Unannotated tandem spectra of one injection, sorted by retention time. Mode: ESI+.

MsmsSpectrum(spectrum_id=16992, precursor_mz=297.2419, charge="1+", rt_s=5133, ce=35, peaks={279.264: 999, 261.197: 145, 239.237: 66, 243.142: 46, 225.088: 37, 168.950: 27, 94.928: 26, 151.097: 25, 98.977: 22, 276.108: 22})

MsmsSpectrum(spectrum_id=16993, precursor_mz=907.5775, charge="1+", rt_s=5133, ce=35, peaks={454.131: 999, 455.267: 683, 456.305: 436, 891.425: 394, 700.491: 164, 437.664: 155, 656.228: 137, 887.037: 137, 376.698: 112, 314.358: 90, 313.275: 88, 435.168: 87, 864.459: 82, 809.503: 78, 892.232: 73, 584.946: 73, 512.362: 70, 773.507: 69})

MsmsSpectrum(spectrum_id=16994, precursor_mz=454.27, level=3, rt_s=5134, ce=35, peaks={436.306: 999, 313.378: 585, 393.345: 79, 372.754: 44, 314.982: 29})

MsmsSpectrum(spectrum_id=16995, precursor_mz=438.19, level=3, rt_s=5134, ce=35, peaks={395.120: 999, 284.386: 306, 394.366: 252, 392.316: 170, 393.379: 142, 420.713: 130, 409.488: 59, 314.823: 57})

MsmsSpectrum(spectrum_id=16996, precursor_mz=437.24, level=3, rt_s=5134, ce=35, peaks={394.207: 999, 419.556: 278, 382.283: 250, 393.394: 174, 338.316: 171, 357.495: 73})

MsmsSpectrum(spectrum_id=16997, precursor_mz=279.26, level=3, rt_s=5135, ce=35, peaks={261.182: 999, 243.189: 260, 221.188: 141, 165.114: 125, 163.245: 78, 149.031: 75, 194.959: 75, 197.060: 71, 209.210: 68, 223.146: 68, 168.916: 65, 235.198: 65, 136.893: 63, 237.574: 63, 93.096: 58, 233.087: 58, 134.849: 56, 183.130: 55})

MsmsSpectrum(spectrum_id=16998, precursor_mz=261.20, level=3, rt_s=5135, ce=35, peaks={243.258: 999, 215.188: 201, 233.306: 143, 159.147: 72, 110.831: 40})

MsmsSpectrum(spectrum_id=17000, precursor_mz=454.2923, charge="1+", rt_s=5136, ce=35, peaks={436.205: 999, 313.327: 452, 393.238: 34})

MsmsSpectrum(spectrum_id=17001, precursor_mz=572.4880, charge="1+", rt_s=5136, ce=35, peaks={439.464: 999, 327.346: 638, 383.386: 318, 411.474: 251, 299.246: 238, 355.396: 209, 467.716: 30, 553.971: 21})

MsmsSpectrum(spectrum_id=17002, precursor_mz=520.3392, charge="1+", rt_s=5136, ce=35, peaks={502.414: 999, 184.071: 653, 475.498: 21})

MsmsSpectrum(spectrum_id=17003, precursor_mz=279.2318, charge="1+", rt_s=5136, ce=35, peaks={261.194: 999, 243.159: 472, 123.048: 181, 223.182: 178, 195.178: 178, 137.041: 152, 178.968: 132, 165.151: 123, 151.058: 120, 209.179: 120, 205.099: 117, 177.216: 115, 109.045: 97, 187.192: 91, 237.170: 80, 95.017: 78, 191.123: 70, 173.182: 69})

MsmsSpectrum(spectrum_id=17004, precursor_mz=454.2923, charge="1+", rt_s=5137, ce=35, peaks={437.372: 999, 438.238: 765, 314.285: 394, 315.386: 247, 313.362: 110, 307.819: 27, 394.018: 21})

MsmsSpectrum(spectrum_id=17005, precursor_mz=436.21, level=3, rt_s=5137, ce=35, peaks={393.270: 999, 418.478: 89, 282.531: 82, 249.626: 45})

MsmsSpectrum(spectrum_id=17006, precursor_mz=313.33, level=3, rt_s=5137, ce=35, peaks={257.178: 999, 238.989: 627, 137.077: 294, 94.966: 239, 221.317: 190, 109.059: 173, 96.903: 172, 151.259: 170, 122.932: 147, 112.705: 61, 138.946: 47, 177.099: 47, 257.782: 41, 163.282: 40, 173.342: 39, 98.970: 37, 125.201: 32, 111.042: 32})

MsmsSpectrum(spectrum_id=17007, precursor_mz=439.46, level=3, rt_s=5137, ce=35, peaks={211.147: 999, 183.231: 319, 155.103: 311, 239.179: 256, 165.093: 126, 213.042: 119})

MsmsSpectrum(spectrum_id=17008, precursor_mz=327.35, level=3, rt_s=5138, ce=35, peaks={154.986: 999, 99.003: 53, 137.057: 50, 126.922: 49})

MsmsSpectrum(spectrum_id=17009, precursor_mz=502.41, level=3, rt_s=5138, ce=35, peaks={443.333: 999, 264.342: 263, 162.866: 33, 484.387: 32, 307.296: 28})

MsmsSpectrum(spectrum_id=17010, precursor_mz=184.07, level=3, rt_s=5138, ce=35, peaks={86.036: 999, 124.981: 212, 60.295: 34})

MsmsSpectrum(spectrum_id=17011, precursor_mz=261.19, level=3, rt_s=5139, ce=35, peaks={243.315: 999, 120.888: 115, 201.214: 114, 173.241: 109, 108.883: 104, 177.324: 99, 187.204: 84, 107.012: 78, 217.060: 60, 190.903: 40, 215.572: 36, 159.056: 35, 163.010: 34, 133.168: 29, 219.100: 23, 144.910: 23})

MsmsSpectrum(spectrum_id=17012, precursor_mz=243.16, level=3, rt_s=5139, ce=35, peaks={173.174: 999, 187.205: 862, 161.105: 661, 200.882: 495, 135.002: 481, 158.901: 392, 145.193: 225, 215.354: 90, 109.145: 87, 130.921: 77, 95.170: 58, 121.155: 44, 146.882: 35})

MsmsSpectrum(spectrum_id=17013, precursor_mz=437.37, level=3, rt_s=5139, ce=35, peaks={394.229: 999, 260.552: 121, 314.418: 32, 340.394: 26})

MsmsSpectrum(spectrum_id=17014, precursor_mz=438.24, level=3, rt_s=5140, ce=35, peaks={395.214: 999, 394.227: 593, 374.529: 128, 314.519: 113, 288.208: 65, 420.226: 45})

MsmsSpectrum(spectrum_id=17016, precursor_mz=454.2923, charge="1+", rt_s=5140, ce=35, peaks={436.221: 999, 313.295: 370, 393.253: 51})

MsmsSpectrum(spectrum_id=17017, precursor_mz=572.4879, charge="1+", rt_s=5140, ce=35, peaks={439.484: 999, 327.259: 560, 383.339: 303, 411.438: 285, 355.356: 203, 299.307: 186, 554.161: 21})

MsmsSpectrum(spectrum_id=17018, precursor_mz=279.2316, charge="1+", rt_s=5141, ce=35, peaks={261.175: 999, 243.255: 545, 123.078: 195, 137.050: 189, 223.133: 185, 165.131: 162, 95.012: 159, 209.112: 144, 109.077: 134, 179.112: 130, 195.110: 120, 205.031: 112, 219.061: 109, 151.087: 101, 237.182: 87, 173.124: 82, 177.092: 76, 183.085: 74})

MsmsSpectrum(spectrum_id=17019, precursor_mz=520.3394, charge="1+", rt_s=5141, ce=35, peaks={502.408: 999, 184.058: 767})

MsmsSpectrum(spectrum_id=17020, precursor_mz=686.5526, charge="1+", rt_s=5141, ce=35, peaks={637.609: 999, 566.619: 932, 383.395: 914, 549.464: 885, 668.699: 787, 409.451: 770, 537.927: 678, 539.519: 553, 521.444: 480, 558.230: 430, 425.208: 337, 567.853: 334, 390.391: 330, 398.348: 324, 437.492: 313, 623.529: 305, 598.255: 288, 309.238: 264})

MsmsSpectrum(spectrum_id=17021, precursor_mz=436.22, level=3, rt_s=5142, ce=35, peaks={393.233: 999, 282.538: 67, 418.468: 53, 392.174: 31})

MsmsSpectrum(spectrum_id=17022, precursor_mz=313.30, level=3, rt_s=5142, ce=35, peaks={257.235: 999, 123.012: 657, 239.094: 618, 109.061: 378, 94.886: 160, 221.281: 123, 153.034: 70, 150.702: 66, 159.219: 63, 110.808: 62, 237.334: 50, 219.319: 46, 139.040: 43, 176.928: 42, 165.030: 39, 229.317: 36, 97.210: 35, 166.854: 31})

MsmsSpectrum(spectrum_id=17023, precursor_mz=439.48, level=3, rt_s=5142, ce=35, peaks={154.884: 999, 211.125: 803, 193.247: 561, 151.142: 340, 183.136: 267, 239.182: 160, 173.018: 120, 136.947: 86, 238.570: 77})

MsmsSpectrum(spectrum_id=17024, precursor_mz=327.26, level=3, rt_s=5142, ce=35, peaks={154.964: 999, 98.846: 293, 135.203: 196, 126.944: 129, 136.892: 111, 94.897: 88, 225.395: 28})

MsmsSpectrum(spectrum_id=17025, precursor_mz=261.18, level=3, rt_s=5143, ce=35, peaks={243.363: 999, 130.988: 82, 161.257: 82, 144.993: 72, 163.237: 71, 215.276: 55, 148.990: 47, 173.001: 45, 81.143: 42, 141.313: 31, 159.323: 30, 201.235: 25, 175.177: 24, 152.944: 23, 146.930: 22})

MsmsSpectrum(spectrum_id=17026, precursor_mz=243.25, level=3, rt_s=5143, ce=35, peaks={187.199: 999, 173.074: 804, 161.025: 777, 201.149: 751, 215.188: 665, 159.015: 542, 120.957: 346, 147.051: 322, 145.015: 307, 174.956: 290, 149.196: 215, 186.185: 151, 118.981: 117, 117.000: 115, 80.844: 94, 123.181: 84, 167.855: 83, 95.037: 79})

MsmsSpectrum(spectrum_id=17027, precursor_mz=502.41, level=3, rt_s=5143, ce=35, peaks={443.299: 999, 264.331: 201, 289.420: 37, 162.897: 29, 475.236: 27, 243.348: 25})

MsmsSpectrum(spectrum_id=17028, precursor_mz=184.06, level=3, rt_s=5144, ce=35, peaks={85.913: 999, 125.016: 885, 59.991: 316, 166.008: 95, 70.796: 57})

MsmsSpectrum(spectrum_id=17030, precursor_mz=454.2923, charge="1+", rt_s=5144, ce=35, peaks={436.208: 999, 313.376: 420, 393.242: 46})

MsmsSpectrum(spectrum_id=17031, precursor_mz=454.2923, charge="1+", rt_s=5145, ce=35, peaks={436.230: 999, 313.350: 430, 437.198: 261, 393.288: 44})

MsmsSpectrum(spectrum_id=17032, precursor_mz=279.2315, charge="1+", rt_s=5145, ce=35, peaks={261.162: 999, 243.190: 533, 223.117: 233, 123.026: 217, 95.006: 183, 209.167: 181, 195.125: 159, 109.031: 155, 137.006: 148, 179.118: 148, 165.078: 134, 151.035: 116, 163.108: 93, 187.019: 82, 191.095: 79, 205.027: 72, 219.261: 63, 183.014: 63})

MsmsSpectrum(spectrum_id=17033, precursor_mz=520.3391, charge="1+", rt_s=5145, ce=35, peaks={502.424: 999, 184.044: 858, 264.329: 137})

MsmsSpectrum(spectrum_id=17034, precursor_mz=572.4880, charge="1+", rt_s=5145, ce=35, peaks={439.401: 999, 327.351: 647, 383.373: 392, 411.450: 267, 299.186: 247, 355.415: 99})

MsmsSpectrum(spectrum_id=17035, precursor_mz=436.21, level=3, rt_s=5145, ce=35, peaks={393.235: 999, 418.469: 64, 282.433: 49, 162.475: 23})

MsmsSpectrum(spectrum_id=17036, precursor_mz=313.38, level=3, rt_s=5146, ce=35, peaks={257.285: 999, 239.057: 707, 94.965: 274, 221.087: 195, 237.214: 162, 103.118: 162, 122.988: 138, 150.948: 128, 159.228: 128, 108.940: 116, 297.793: 77, 115.049: 77, 131.431: 67, 96.994: 59, 215.164: 53, 165.177: 46, 163.053: 36, 187.393: 35})

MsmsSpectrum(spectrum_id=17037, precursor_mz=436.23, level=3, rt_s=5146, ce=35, peaks={393.234: 999, 282.367: 95, 418.429: 60})

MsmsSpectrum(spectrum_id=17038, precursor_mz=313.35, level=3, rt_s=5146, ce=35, peaks={239.084: 999, 97.034: 639, 257.236: 531, 123.228: 303, 150.973: 285, 94.892: 271, 109.000: 214, 124.869: 213, 219.301: 138, 111.121: 133, 245.642: 123, 221.025: 107, 113.076: 80, 127.323: 76, 137.174: 65, 102.797: 54, 139.122: 49, 164.887: 44})

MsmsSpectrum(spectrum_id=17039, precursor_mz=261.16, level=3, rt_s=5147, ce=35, peaks={243.291: 999, 187.311: 122, 233.361: 107, 135.168: 101, 159.103: 94, 173.118: 91, 177.099: 73, 215.214: 70, 163.098: 61, 149.069: 48, 161.190: 48, 191.468: 33, 203.105: 30, 131.015: 29, 109.113: 29, 205.400: 26, 165.100: 22})

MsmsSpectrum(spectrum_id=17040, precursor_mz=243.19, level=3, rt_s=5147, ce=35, peaks={161.282: 999, 145.066: 882, 187.247: 831, 215.200: 804, 159.087: 751, 201.010: 671, 173.180: 348, 130.916: 330, 119.208: 270, 121.066: 198, 133.137: 194, 147.103: 186, 92.858: 174, 175.107: 170, 149.157: 143, 76.987: 118, 122.919: 104, 95.188: 83})

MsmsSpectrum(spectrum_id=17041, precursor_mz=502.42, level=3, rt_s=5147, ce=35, peaks={443.351: 999, 264.449: 57, 245.435: 35, 159.289: 32, 367.449: 28, 163.154: 27, 155.149: 23})

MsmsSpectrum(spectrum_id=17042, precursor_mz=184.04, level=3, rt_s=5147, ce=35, peaks={86.085: 999, 124.982: 460, 165.969: 161, 60.071: 39, 104.323: 30})

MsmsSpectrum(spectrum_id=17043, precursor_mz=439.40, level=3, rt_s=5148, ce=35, peaks={211.164: 999, 154.874: 938, 238.958: 505, 137.079: 366, 239.644: 272, 151.064: 134, 183.333: 79, 295.227: 46})

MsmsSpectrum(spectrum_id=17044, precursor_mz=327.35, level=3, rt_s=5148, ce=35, peaks={154.991: 999, 99.088: 266, 95.027: 201, 137.294: 155, 127.017: 37, 173.130: 34})

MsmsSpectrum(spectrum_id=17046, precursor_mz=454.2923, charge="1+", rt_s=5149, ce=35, peaks={436.208: 999, 313.306: 383, 437.266: 269, 314.305: 104, 393.209: 39})

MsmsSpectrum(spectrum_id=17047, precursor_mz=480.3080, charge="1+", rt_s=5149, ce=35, peaks={339.321: 999, 462.253: 63})

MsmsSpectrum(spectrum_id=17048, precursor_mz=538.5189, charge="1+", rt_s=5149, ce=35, peaks={520.518: 999, 528.887: 40, 507.372: 26, 397.439: 22})

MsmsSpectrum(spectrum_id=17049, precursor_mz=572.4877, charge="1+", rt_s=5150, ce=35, peaks={440.482: 999, 439.511: 392, 327.318: 336, 328.349: 270, 411.419: 248, 299.368: 178, 384.467: 144, 438.860: 142, 412.473: 71, 356.366: 69, 383.217: 51, 355.382: 42, 361.120: 31, 563.712: 24, 247.171: 22, 353.176: 22, 267.118: 20})

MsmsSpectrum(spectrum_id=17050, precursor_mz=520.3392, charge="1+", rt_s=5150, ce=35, peaks={184.044: 999, 503.466: 912, 502.483: 465, 184.932: 165, 282.226: 38, 491.531: 25})

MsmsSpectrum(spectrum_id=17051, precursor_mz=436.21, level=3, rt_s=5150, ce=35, peaks={393.233: 999, 418.355: 63, 282.442: 49, 313.718: 24})

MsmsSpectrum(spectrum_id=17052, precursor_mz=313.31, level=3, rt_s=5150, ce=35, peaks={257.199: 999, 239.027: 308, 123.008: 230, 95.005: 211, 137.261: 206, 109.083: 173, 221.376: 76, 164.910: 66, 135.161: 60, 96.996: 55, 91.266: 46, 129.256: 43, 258.171: 33, 173.035: 29, 201.162: 27, 168.698: 22, 190.984: 21})

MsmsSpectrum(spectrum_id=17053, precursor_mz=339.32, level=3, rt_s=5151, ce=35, peaks={265.262: 999, 247.232: 642, 135.011: 535, 149.077: 392, 120.982: 228, 109.025: 222, 123.055: 187, 163.071: 181, 191.237: 171, 124.849: 108, 209.256: 106, 152.870: 100, 139.012: 96, 111.037: 91, 195.183: 76, 107.030: 73, 165.096: 73, 205.250: 72})

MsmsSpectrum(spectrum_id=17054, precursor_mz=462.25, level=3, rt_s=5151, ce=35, peaks={419.238: 999, 265.304: 241, 308.157: 157, 415.593: 131, 444.615: 75, 154.812: 71, 349.273: 58, 292.611: 54})

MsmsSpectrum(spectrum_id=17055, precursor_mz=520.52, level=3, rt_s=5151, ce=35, peaks={264.246: 999, 490.482: 298, 502.249: 178, 247.608: 64, 400.324: 54, 236.563: 53, 356.163: 43, 282.466: 36, 256.584: 32})

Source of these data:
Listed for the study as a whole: food metagenome, blank sample
Acquired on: LTQ-FT (Thermo Fisher Scientific)
Sample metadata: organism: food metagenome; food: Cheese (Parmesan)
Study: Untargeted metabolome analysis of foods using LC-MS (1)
